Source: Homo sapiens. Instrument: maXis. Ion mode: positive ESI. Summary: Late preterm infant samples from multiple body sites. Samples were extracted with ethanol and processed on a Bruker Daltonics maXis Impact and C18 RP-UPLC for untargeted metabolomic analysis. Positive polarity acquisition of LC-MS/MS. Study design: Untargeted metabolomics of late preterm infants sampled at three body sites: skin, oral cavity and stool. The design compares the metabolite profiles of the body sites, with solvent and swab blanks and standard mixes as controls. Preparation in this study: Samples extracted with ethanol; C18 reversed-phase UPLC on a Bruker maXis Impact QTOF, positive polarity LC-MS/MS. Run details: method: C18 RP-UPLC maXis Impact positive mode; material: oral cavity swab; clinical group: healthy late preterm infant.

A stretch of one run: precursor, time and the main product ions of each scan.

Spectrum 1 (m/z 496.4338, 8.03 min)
83.089 (285)
89.064 (854)
133.091 (999)
261.112 (366)
283.184 (380)
439.204 (419)
493.340 (967)
494.346 (397)
494.586 (292)

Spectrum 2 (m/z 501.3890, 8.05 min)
227.020 (18)
261.110 (29)
315.186 (20)
498.378 (37)
499.388 (420)
501.388 (999)

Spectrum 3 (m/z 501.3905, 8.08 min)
261.118 (31)
386.165 (18)
442.221 (31)
443.233 (23)
498.289 (54)
498.375 (24)
499.296 (19)
499.389 (534)
501.390 (999)

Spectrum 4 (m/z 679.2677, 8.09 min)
184.077 (17)
337.026 (11)
337.113 (446)
338.117 (97)
339.111 (11)
365.145 (999)
366.147 (221)
367.148 (22)
677.504 (51)

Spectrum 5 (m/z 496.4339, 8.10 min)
133.091 (272)
149.136 (174)
177.117 (143)
261.114 (135)
269.141 (209)
329.096 (134)
365.202 (310)
385.155 (685)
386.166 (153)
393.199 (217)
441.220 (999)
442.225 (349)
494.571 (159)

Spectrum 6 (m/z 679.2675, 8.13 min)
184.079 (27)
337.112 (441)
338.116 (91)
339.117 (17)
365.145 (999)
366.077 (11)
366.148 (192)
367.152 (27)
677.495 (32)

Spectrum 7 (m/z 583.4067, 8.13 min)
89.062 (16)
117.094 (14)
133.087 (15)
149.067 (15)
267.159 (67)
337.112 (55)
338.116 (21)
432.285 (15)
483.380 (16)
505.339 (20)
580.404 (34)
581.403 (31)
583.410 (999)

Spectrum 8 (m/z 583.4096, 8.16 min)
117.092 (25)
175.137 (25)
267.158 (40)
313.207 (17)
337.106 (26)
371.255 (14)
389.259 (22)
580.390 (23)
581.324 (14)
581.362 (24)
581.413 (18)
583.408 (999)

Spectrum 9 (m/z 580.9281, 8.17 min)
117.093 (625)
175.140 (294)
233.177 (253)
265.153 (268)
267.162 (671)
337.114 (999)
357.266 (236)
429.299 (253)
447.297 (334)
577.405 (279)
577.898 (406)
578.393 (253)
579.362 (348)

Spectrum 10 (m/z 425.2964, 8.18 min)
134.988 (46)
152.998 (98)
180.993 (160)
199.004 (47)
425.298 (999)

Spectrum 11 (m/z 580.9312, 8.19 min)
99.084 (206)
117.092 (203)
133.090 (262)
180.998 (219)
233.181 (240)
235.005 (493)
237.059 (262)
244.990 (246)
263.002 (999)
265.145 (201)
267.161 (689)
319.068 (212)
337.103 (477)
447.307 (332)
577.885 (194)
578.400 (258)
579.362 (212)
579.425 (244)

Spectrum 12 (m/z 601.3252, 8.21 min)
177.033 (25)
179.071 (99)
241.029 (16)
259.039 (125)
315.103 (305)
316.106 (33)
365.147 (25)
443.189 (23)
471.188 (92)
472.189 (17)
499.257 (90)
500.255 (24)
501.270 (40)
527.250 (143)
528.254 (45)
545.262 (143)
546.264 (34)
601.326 (999)

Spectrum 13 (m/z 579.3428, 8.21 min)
152.998 (75)
162.983 (85)
180.994 (465)
199.004 (88)
216.994 (89)
219.010 (85)
235.006 (358)
237.058 (86)
244.990 (198)
263.001 (999)
264.003 (103)
281.012 (45)
291.067 (39)
293.122 (45)
319.066 (151)
375.129 (60)
393.140 (49)
449.205 (96)

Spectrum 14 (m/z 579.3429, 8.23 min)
152.998 (50)
162.982 (85)
180.993 (484)
199.005 (99)
216.994 (82)
219.010 (93)
235.005 (342)
237.058 (99)
244.990 (209)
263.001 (999)
264.004 (98)
281.012 (43)
291.070 (33)
293.120 (35)
319.065 (141)
375.128 (50)
393.139 (52)
449.204 (88)

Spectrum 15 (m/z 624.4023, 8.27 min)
263.001 (20)
393.980 (20)
413.986 (14)
415.980 (14)
455.997 (22)
476.005 (17)
477.999 (40)
540.019 (105)
541.020 (12)
558.030 (31)
621.427 (15)
622.044 (999)

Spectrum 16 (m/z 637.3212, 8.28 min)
147.120 (80)
189.168 (16)
239.052 (44)
295.116 (21)
325.207 (14)
337.031 (260)
338.035 (36)
393.095 (380)
394.100 (63)
449.157 (16)
469.129 (58)
525.192 (320)
526.197 (86)
527.201 (16)
581.257 (999)
582.260 (331)
583.263 (60)
637.321 (399)

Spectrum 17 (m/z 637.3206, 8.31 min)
147.120 (81)
239.052 (49)
295.116 (21)
325.205 (25)
337.031 (273)
337.110 (24)
338.035 (44)
393.095 (400)
394.100 (61)
449.160 (17)
469.127 (66)
525.193 (322)
526.195 (84)
527.199 (18)
581.256 (999)
582.260 (313)
583.260 (55)
637.320 (378)

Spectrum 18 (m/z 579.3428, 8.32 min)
162.983 (118)
180.994 (449)
199.004 (90)
216.993 (117)
219.008 (119)
235.005 (368)
237.057 (66)
244.990 (192)
263.001 (999)
264.004 (129)
267.163 (72)
319.065 (149)
337.115 (85)
357.268 (57)
437.235 (124)
449.205 (77)
576.419 (65)
577.396 (278)

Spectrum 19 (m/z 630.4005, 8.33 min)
85.101 (50)
133.088 (77)
323.094 (100)
325.205 (54)
357.281 (55)
367.123 (49)
401.294 (111)
411.142 (58)
445.323 (146)
463.251 (46)
489.345 (68)
507.282 (55)
597.356 (45)
627.459 (68)
630.401 (999)

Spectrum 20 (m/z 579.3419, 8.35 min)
152.998 (133)
180.995 (628)
199.005 (104)
216.991 (90)
235.004 (377)
236.006 (98)
244.989 (228)
263.000 (999)
264.005 (106)
267.164 (104)
281.009 (85)
319.070 (106)
337.114 (186)
357.271 (164)
437.233 (352)
576.349 (145)
576.421 (139)
577.399 (480)

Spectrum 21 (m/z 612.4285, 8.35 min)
117.092 (16)
175.136 (19)
180.994 (22)
267.159 (23)
283.271 (16)
315.104 (35)
317.181 (22)
337.111 (27)
365.139 (14)
389.260 (15)
608.888 (79)
609.384 (67)
609.891 (34)
610.352 (21)
610.399 (25)
612.428 (999)

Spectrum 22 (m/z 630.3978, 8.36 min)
89.062 (43)
125.003 (55)
133.087 (66)
283.271 (51)
284.269 (49)
323.093 (89)
337.122 (51)
367.118 (88)
401.296 (93)
411.146 (40)
427.322 (38)
445.322 (103)
455.173 (64)
463.251 (43)
489.350 (52)
533.385 (40)
621.432 (54)
630.401 (999)

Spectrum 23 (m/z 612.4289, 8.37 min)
117.095 (29)
175.138 (32)
233.180 (27)
283.273 (20)
317.182 (17)
337.105 (18)
389.261 (21)
417.245 (16)
447.299 (16)
563.383 (14)
603.411 (14)
608.889 (60)
609.344 (55)
609.397 (78)
609.920 (25)
610.341 (14)
610.418 (24)
612.429 (999)

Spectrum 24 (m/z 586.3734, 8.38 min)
85.104 (82)
117.093 (68)
125.004 (65)
133.088 (53)
169.027 (62)
209.061 (104)
265.125 (71)
323.091 (102)
337.115 (124)
357.268 (77)
367.119 (80)
401.298 (104)
411.148 (69)
445.324 (118)
489.353 (72)
577.405 (52)
583.421 (88)
586.369 (999)

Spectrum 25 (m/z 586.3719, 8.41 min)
125.001 (96)
133.088 (57)
149.064 (44)
169.030 (50)
323.098 (60)
367.121 (84)
401.295 (131)
411.147 (52)
427.313 (43)
445.324 (83)
446.319 (44)
489.350 (93)
499.200 (58)
507.288 (53)
543.228 (45)
583.426 (83)
583.906 (47)
586.370 (999)

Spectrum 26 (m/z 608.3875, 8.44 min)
85.104 (61)
115.078 (50)
117.093 (58)
125.003 (90)
323.091 (49)
337.112 (71)
367.123 (102)
411.150 (69)
445.326 (96)
489.350 (103)
499.201 (48)
533.377 (94)
551.318 (46)
577.411 (56)
605.411 (81)
605.458 (79)
606.411 (552)
608.383 (999)

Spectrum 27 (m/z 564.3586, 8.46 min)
125.002 (54)
133.086 (57)
323.094 (112)
337.112 (152)
367.118 (117)
401.291 (96)
445.324 (153)
446.330 (58)
455.182 (98)
471.344 (67)
489.347 (124)
499.199 (61)
533.377 (65)
559.399 (69)
561.400 (84)
561.434 (124)
562.384 (394)
564.357 (999)

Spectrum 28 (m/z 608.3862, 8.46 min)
115.075 (45)
125.002 (104)
169.030 (44)
323.093 (50)
367.121 (55)
401.296 (48)
411.145 (48)
445.327 (76)
455.179 (68)
471.331 (49)
489.347 (93)
533.377 (109)
543.225 (49)
577.416 (57)
605.412 (57)
605.454 (68)
606.413 (234)
608.382 (999)

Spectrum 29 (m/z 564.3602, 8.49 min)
125.003 (89)
207.138 (63)
323.089 (98)
337.112 (90)
367.120 (144)
383.286 (83)
401.295 (145)
411.144 (214)
445.322 (145)
455.170 (141)
463.256 (57)
489.349 (80)
533.376 (166)
543.238 (56)
559.405 (72)
561.412 (111)
562.382 (428)
564.355 (999)

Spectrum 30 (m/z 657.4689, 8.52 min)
133.089 (19)
261.123 (22)
311.286 (31)
337.108 (37)
338.114 (42)
339.123 (20)
643.480 (21)
653.916 (22)
654.405 (20)
655.347 (20)
655.462 (35)
657.469 (999)
